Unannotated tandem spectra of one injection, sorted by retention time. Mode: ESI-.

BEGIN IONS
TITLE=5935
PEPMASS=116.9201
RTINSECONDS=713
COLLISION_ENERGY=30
100.9250 9
99.9249 100
90.0088 17
66.0086 67
END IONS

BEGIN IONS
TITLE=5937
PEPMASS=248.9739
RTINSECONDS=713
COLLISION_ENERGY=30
248.9740 100
214.9778 5
164.9904 8
136.9912 4
79.9560 5
78.0550 4
50.0082 3
END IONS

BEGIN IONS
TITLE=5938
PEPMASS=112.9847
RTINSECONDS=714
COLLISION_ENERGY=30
112.9847 3
68.9946 100
END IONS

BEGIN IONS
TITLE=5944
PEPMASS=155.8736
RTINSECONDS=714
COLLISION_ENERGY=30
155.8738 77
113.9257 6
108.9897 13
102.0094 4
96.9592 6
85.0032 30
80.9640 40
79.9563 5
77.0053 19
57.9745 100
END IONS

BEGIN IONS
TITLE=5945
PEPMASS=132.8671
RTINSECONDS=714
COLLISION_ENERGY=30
132.8672 100
120.9746 3
116.9203 4
115.9199 51
112.9849 32
106.0042 5
90.0086 5
77.0132 5
68.9946 79
65.9973 4
END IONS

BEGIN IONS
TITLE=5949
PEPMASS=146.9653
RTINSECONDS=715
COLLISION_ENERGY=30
61.9872 100
57.9745 3
END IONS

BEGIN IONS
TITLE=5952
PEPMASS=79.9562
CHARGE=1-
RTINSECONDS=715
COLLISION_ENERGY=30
79.9562 100
END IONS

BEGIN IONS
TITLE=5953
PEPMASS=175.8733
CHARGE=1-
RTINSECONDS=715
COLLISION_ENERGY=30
95.9158 100
79.9561 3
END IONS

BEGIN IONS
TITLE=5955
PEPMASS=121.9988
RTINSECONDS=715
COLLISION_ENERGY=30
107.0069 18
96.0191 100
94.9796 20
76.9058 14
70.0934 15
61.9871 69
57.9746 13
54.9196 14
END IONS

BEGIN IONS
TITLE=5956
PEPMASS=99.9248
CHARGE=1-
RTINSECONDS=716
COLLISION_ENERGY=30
99.9248 100
98.9480 2
END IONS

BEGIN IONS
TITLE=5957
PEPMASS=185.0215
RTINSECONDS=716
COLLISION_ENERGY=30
185.0213 26
164.9806 5
90.0087 100
68.9945 4
END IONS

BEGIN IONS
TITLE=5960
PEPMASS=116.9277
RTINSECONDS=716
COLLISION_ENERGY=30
116.9277 100
100.9249 3
99.9248 25
90.0089 6
73.0283 1
66.0086 22
END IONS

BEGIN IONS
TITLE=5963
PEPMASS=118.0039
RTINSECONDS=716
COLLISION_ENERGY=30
118.0040 17
100.9246 6
66.0086 100
END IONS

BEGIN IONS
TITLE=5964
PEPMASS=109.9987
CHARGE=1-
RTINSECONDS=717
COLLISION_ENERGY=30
109.9986 100
99.9248 6
66.0085 2
65.9972 2
END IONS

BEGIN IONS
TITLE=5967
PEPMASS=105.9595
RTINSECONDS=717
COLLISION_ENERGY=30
105.9596 100
65.0133 8
64.0739 2
END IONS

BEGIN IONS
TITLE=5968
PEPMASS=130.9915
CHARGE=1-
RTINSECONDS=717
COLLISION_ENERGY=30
115.9202 3
65.9974 2
61.9872 100
END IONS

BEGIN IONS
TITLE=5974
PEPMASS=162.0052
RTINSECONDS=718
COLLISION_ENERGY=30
118.9917 5
118.0151 60
116.9198 7
115.9199 100
66.0086 44
61.9872 9
END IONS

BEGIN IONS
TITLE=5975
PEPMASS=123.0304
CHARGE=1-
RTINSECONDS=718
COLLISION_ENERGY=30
114.9131 6
96.0193 100
94.9801 13
79.9562 14
65.9972 7
64.0053 13
END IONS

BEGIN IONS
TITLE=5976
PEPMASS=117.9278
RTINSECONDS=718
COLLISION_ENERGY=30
117.9278 17
100.9251 4
90.0088 2
66.0086 100
END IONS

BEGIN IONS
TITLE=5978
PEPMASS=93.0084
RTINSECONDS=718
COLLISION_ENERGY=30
93.0084 58
65.9973 100
65.0133 25
END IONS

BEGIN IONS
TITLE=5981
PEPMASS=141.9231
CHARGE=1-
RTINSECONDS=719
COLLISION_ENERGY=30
141.9233 7
109.9331 12
100.9250 6
99.9249 100
END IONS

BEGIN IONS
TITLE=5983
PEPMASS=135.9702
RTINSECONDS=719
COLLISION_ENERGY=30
135.9702 100
109.9412 48
109.0035 10
99.9247 4
93.0196 16
87.9993 15
80.9640 24
66.0085 16
65.9973 4
65.0132 26
END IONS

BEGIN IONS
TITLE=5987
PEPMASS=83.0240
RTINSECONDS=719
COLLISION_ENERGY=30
83.0240 100
76.8843 3
66.9580 8
END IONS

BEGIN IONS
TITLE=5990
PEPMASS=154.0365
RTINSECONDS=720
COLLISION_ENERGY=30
127.0252 51
96.9589 6
87.9994 100
85.0033 33
END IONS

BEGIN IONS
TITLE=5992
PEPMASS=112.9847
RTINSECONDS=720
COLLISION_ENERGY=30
112.9848 4
95.9514 3
68.9946 100
END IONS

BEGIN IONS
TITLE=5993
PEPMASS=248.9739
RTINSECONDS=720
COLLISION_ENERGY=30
248.9742 100
205.9770 5
170.9873 7
164.9973 8
120.8404 5
END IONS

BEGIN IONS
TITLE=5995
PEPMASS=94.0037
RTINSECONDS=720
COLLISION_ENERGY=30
94.0039 100
76.8879 10
66.0084 23
50.9636 10
END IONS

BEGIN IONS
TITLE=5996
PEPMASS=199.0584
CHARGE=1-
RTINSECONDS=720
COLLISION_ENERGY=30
166.2036 2
164.9985 2
164.9873 2
118.0036 3
61.9872 100
END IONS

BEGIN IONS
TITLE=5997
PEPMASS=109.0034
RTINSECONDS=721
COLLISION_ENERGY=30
109.0035 100
99.9246 79
81.9923 98
75.0201 43
65.0133 60
56.0021 41
END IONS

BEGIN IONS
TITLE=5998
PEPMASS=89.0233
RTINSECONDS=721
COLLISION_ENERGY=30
89.0234 100
57.4870 5
53.3569 5
52.6568 6
51.8212 6
END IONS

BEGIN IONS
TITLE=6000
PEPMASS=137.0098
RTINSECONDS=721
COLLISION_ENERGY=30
137.0097 47
111.9362 65
109.0033 54
108.0206 32
99.9247 43
95.9749 48
93.0334 38
77.9643 46
66.0084 100
65.9974 48
END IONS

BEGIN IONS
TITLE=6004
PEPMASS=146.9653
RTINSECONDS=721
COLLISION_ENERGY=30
61.9872 100
57.9745 3
END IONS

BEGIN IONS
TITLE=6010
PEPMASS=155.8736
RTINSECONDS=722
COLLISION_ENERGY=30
155.8738 76
113.9257 13
108.9900 7
96.9588 3
93.0006 5
85.0033 30
80.9641 30
77.0058 25
57.9745 100
END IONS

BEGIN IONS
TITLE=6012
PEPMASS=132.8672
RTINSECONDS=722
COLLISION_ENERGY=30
132.8671 100
131.0119 3
130.1639 3
115.9199 43
115.0033 4
112.9846 22
90.0086 4
71.0125 3
68.9946 78
65.9971 3
END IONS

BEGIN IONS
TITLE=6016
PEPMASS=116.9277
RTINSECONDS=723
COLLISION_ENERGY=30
116.9277 100
100.9249 2
99.9248 26
90.0086 4
73.0284 1
66.0086 23
END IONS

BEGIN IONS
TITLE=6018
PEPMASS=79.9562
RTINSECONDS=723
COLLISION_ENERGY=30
79.9562 100
END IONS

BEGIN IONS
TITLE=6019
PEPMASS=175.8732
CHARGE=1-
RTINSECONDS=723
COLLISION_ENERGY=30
95.9158 100
79.9562 4
END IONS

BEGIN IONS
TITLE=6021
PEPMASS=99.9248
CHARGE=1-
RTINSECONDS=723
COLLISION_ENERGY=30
99.9248 100
88.7167 1
END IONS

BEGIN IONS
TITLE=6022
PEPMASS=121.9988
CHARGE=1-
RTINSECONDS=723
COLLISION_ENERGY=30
101.1392 10
96.0194 100
66.0963 10
61.9870 59
END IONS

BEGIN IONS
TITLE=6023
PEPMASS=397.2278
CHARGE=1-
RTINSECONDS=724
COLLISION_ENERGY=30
397.2285 100
230.0610 9
164.9991 13
164.9874 8
135.8775 8
130.9415 8
115.9917 8
96.9590 56
92.9691 9
57.0253 7
END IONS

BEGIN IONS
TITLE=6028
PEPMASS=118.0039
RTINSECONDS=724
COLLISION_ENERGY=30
118.0038 15
100.9251 6
66.0086 100
END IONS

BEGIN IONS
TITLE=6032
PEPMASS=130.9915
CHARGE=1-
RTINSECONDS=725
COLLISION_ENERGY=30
115.9199 3
68.9971 2
61.9872 100
END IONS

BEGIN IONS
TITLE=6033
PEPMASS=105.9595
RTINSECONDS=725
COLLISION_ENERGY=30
105.9595 100
82.7144 1
70.5042 1
68.4670 1
65.0132 7
54.4859 1
53.1272 1
END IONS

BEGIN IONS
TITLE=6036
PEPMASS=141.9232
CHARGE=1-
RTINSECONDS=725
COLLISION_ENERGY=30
141.9230 7
109.9330 11
100.9249 7
99.9248 100
END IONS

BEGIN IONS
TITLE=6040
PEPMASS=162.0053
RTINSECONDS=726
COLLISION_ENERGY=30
118.9916 5
118.0151 60
116.9204 7
115.9199 100
66.0086 41
61.9872 15
END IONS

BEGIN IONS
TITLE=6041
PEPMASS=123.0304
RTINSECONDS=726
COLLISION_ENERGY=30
96.0193 100
94.9797 9
79.9562 13
64.0055 9
61.9661 7
53.9596 6
53.0389 7
END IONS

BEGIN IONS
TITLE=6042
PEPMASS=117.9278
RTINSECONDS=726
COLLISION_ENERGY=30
117.9279 19
100.9248 4
66.0086 100
END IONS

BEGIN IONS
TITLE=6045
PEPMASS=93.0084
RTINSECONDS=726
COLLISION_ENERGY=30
93.0084 59
69.6082 2
65.9973 100
65.0134 29
END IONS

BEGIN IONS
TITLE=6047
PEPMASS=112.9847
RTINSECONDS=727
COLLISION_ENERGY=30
112.9844 4
95.9514 3
68.9946 100
END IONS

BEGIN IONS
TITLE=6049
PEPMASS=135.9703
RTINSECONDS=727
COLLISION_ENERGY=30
135.9703 100
109.9412 74
109.0032 6
93.0196 34
87.9993 19
80.9639 23
79.9561 6
66.0086 36
65.9972 8
65.0132 30
END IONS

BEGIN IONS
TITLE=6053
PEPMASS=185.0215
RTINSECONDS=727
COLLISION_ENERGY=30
185.0217 22
172.1384 4
165.0517 4
164.1940 4
158.0467 7
157.0261 5
132.0054 4
114.9890 5
90.0087 100
END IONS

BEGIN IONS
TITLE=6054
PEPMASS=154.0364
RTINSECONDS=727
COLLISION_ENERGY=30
154.0367 5
127.0253 62
97.8784 3
96.9589 5
87.9994 100
85.0032 65
66.0084 5
END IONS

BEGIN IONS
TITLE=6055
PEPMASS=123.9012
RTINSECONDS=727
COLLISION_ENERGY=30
123.9013 100
96.9591 36
96.0194 32
94.9800 12
79.9563 8
65.9974 15
END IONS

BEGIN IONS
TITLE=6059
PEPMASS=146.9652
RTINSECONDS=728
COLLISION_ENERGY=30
61.9872 100
57.9745 2
END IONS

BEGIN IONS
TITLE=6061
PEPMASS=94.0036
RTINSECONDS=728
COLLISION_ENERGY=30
94.0037 100
79.9563 17
67.0006 17
66.0084 22
END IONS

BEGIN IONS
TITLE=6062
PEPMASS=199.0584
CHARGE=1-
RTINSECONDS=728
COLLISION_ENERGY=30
164.9938 3
118.0040 3
61.9872 100
END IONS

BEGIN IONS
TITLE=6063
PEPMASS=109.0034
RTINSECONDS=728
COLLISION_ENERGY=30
109.0034 100
99.9250 54
81.9922 76
66.0084 43
65.0132 48
END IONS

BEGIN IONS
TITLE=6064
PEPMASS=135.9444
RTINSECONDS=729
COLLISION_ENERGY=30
135.9445 29
109.9411 100
109.0515 5
99.9248 7
93.0196 24
87.9995 25
80.9641 22
66.0086 37
65.9973 16
65.0133 33
END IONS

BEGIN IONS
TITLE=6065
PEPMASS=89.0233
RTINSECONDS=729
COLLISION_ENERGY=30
89.0234 100
81.1937 7
76.9039 7
72.7643 6
70.0709 6
66.4211 6
59.1692 6
54.8724 6
53.6233 7
53.1915 6
END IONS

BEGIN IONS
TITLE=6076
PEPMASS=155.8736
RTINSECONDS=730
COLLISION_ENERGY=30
155.8738 96
113.9256 9
108.9899 15
85.0033 35
80.9641 49
79.9562 5
77.0055 32
66.0086 4
57.9745 100
END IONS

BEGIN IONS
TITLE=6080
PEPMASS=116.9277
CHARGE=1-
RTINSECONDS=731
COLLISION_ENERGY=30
116.9277 100
100.9248 3
99.9248 24
95.0903 1
90.0087 7
66.0086 30
END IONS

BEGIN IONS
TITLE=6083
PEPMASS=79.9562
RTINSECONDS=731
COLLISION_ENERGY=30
79.9563 100
END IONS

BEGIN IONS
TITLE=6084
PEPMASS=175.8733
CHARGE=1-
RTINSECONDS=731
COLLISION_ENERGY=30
95.9158 100
79.9563 3
END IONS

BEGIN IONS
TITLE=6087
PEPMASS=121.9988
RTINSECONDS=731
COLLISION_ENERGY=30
105.1355 12
96.0194 100
94.9798 18
79.9564 20
61.9871 58
60.0290 9
57.9115 10
END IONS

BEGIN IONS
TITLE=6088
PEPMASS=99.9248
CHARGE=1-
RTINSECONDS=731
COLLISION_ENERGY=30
99.9248 100
95.2661 2
83.4065 1
71.2295 1
65.0966 1
55.4929 1
53.1648 1
END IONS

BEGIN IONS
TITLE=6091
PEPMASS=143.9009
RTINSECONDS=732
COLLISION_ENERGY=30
143.9005 3
80.9947 3
79.9563 100
END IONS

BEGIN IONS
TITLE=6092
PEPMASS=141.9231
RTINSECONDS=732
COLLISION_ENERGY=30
141.9230 7
109.9331 14
100.9249 7
99.9248 100
END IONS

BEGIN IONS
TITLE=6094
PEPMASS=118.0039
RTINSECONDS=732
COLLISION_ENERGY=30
118.0041 14
100.9251 5
66.0086 100
END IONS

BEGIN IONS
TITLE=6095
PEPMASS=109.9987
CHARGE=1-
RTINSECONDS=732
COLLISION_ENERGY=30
109.9987 100
99.9251 3
70.0586 2
66.0086 2
61.0617 2
END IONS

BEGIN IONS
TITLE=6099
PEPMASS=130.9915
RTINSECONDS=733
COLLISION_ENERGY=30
130.9917 2
115.9200 3
61.9872 100
END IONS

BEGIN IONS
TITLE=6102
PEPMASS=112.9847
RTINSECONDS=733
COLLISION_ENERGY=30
112.9848 3
95.9513 4
68.9946 100
END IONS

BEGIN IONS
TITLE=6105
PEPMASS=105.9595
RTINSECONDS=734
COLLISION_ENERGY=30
105.9595 100
74.0258 2
65.0132 7
END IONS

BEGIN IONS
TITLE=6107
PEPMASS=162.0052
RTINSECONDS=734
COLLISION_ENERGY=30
125.8994 2
118.9921 6
118.0151 74
116.9204 9
115.9199 100
66.0086 56
61.9872 15
END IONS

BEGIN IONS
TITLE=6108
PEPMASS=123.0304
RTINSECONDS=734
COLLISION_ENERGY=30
119.0749 6
118.9651 6
96.0194 100
95.0125 7
79.9563 12
64.0053 5
END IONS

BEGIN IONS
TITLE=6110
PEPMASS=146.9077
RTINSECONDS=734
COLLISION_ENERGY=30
61.9872 100
57.9745 3
END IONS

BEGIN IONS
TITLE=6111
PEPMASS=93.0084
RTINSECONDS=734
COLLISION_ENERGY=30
93.0084 60
65.9973 100
65.0133 24
END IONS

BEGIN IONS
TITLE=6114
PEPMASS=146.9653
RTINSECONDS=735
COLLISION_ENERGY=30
61.9872 100
57.9745 2
END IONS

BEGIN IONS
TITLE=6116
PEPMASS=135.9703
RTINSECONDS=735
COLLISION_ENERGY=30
135.9703 93
109.9412 100
109.0032 4
105.9597 5
93.0196 23
87.9993 18
80.9640 17
66.0085 29
65.9972 5
65.0135 24
END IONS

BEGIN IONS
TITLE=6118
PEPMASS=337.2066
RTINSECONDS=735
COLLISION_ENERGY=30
337.2074 98
328.0787 9
281.7235 9
201.2257 8
164.9995 16
109.1013 7
107.0126 8
96.9592 100
58.9102 6
END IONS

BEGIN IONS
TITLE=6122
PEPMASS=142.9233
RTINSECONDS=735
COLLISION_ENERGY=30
101.9234 2
100.9249 12
99.9249 11
79.9562 100
END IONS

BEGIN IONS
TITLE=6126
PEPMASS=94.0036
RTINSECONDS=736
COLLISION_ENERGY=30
94.0037 100
79.9563 14
67.0004 11
66.0085 53
END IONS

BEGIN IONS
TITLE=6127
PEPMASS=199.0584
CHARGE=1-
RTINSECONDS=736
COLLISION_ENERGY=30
164.9907 3
61.9872 100
END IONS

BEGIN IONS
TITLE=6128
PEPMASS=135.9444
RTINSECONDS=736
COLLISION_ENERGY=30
135.9445 37
109.9411 100
109.0516 7
99.9251 5
93.0194 35
87.9995 23
80.9640 23
66.0085 42
65.9974 18
65.0134 32
END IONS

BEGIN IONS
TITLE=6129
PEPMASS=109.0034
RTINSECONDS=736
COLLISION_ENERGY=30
109.0032 100
99.9247 75
81.9921 59
60.0784 37
END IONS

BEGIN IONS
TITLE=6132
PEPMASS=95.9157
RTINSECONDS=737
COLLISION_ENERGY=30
95.9157 100
79.9563 4
END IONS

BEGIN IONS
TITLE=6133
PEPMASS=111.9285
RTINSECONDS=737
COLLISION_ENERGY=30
111.9285 6
95.9513 5
79.9562 24
68.9945 100
63.9612 8
END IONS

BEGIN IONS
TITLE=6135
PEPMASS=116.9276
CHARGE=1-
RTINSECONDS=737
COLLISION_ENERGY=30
116.9277 100
100.9249 3
99.9248 26
90.0088 4
73.0283 1
66.0086 20
END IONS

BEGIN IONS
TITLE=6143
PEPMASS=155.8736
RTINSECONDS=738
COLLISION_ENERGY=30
155.8737 94
113.9251 5
108.9897 8
99.0894 5
93.0006 7
85.0032 39
80.9641 40
77.0054 26
66.0086 8
57.9745 100
END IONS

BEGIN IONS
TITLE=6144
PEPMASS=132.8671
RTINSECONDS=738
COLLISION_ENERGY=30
132.8671 100
127.9173 3
115.9197 40
112.9844 21
106.0037 4
90.0090 4
77.0133 4
71.0125 3
68.9946 71
END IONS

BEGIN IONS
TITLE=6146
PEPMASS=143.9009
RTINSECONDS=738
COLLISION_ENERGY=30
143.9009 4
80.9946 2
80.9640 2
79.9562 100
END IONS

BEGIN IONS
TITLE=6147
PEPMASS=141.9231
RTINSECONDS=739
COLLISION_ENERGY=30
141.9230 7
109.9331 12
100.9249 7
99.9248 100
END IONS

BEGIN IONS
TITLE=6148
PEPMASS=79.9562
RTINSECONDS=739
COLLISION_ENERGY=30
79.9562 100
END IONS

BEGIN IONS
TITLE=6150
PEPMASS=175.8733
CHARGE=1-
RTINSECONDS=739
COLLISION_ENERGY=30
95.9158 100
79.9564 3
END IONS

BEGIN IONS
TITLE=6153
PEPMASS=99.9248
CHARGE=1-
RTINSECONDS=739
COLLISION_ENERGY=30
99.9249 100
98.0389 1
97.6515 1
77.7234 1
67.6607 1
62.2354 1
END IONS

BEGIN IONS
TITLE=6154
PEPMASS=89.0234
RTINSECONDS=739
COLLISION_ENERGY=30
89.0234 100
87.0328 7
80.5275 6
59.7037 5
52.6862 5
50.2545 5
END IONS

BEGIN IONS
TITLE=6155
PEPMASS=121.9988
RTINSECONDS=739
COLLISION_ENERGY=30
111.0126 10
96.0195 100
79.9560 14
61.9870 60
END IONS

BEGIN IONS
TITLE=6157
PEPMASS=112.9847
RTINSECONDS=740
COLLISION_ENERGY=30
112.9849 3
95.9513 6
79.9564 3
68.9946 100
END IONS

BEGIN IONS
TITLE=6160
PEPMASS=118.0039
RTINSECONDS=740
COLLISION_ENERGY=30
118.0041 15
100.9250 5
66.0086 100
END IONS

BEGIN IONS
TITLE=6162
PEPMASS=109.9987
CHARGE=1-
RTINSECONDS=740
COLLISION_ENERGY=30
109.9987 100
99.9249 8
65.9975 4
65.5644 2
END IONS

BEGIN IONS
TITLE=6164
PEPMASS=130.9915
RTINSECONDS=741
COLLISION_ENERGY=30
130.9918 2
115.9198 3
61.9872 100
END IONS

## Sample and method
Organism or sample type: Homo sapiens
Instrument: Thermo Q Exactive Orbitrap
Sample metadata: method: negative mode, reversed phase; strain: T24 bladder cancer cell line; material: cultured cells; time: 24 h; treatment: normoxia (control); sample source: T24 cells
Data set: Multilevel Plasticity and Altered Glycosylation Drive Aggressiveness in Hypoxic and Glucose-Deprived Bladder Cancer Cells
